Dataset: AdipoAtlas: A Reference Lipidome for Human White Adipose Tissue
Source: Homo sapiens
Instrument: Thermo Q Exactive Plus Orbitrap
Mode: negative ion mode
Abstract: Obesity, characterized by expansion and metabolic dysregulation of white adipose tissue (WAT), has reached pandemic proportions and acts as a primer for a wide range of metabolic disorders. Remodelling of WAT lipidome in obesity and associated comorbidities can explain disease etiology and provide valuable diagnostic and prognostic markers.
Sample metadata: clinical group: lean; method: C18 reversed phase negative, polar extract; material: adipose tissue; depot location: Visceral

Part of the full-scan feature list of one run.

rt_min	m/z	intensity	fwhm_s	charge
29.01	112.986	1.1e6	2	-
29.07	164.842	3.7e4	3	-
29.14	164.842	3.9e4	4	-
29.21	169.833	3.8e4	120	-
29.25	112.986	1.2e6	23	-
29.25	164.842	3.2e4	7	-
29.51	198.803	7.1e4	7	-
29.54	206.973	8.9e5	81	-
29.60	112.986	1.1e6	3	-
29.63	167.837	4.8e4	115	-
29.64	112.985	1.2e6	4	-
29.67	198.803	6.5e4	10	-
29.74	112.986	1.1e6	2	-
29.75	190.928	6.3e5	95	-
29.78	198.803	5.0e4	3	-
29.81	198.803	7.1e4	2	-
29.91	112.986	1.1e6	2	-
29.91	198.803	5.5e4	7	-
30.00	198.803	5.3e4	5	-
30.06	198.803	5.4e4	6	-
30.22	198.803	5.6e4	8	-
30.25	198.803	4.1e4	4	-
30.36	198.803	4.0e4	11	-
30.36	112.986	1.1e6	2	-
30.43	112.986	1.2e6	6	-
30.43	198.803	4.5e4	8	-
30.53	198.803	4.1e4	5	-
30.59	198.803	3.9e4	4	-
30.65	112.986	1.2e6	7	-
30.65	198.803	3.8e4	5	-
30.70	198.803	3.7e4	10	-
30.83	206.973	1.1e6	73	-
30.85	198.803	3.6e4	11	-
30.91	198.803	3.6e4	3	-
31.00	198.803	3.6e4	4	-
31.18	198.803	3.4e4	6	-
31.19	206.973	1.1e6	19	-
31.34	198.803	3.3e4	8	-
31.46	198.803	3.4e4	5	-
31.53	198.803	4.0e4	5	-
31.61	112.986	1.2e6	3	-
31.74	112.986	1.2e6	2	-
31.79	198.803	3.2e4	5	-
31.92	112.986	1.2e6	4	-
32.05	198.803	3.2e4	12	-
32.15	206.973	1.1e6	71	-
32.78	112.986	1.2e6	4	-
32.91	190.928	7.6e5	222	-
33.18	206.973	1.2e6	59	-
33.23	112.986	1.2e6	4	-
33.37	112.986	1.2e6	2	-
33.42	112.986	1.2e6	4	-
33.53	190.928	7.0e5	3	-
33.69	206.973	1.2e6	29	-
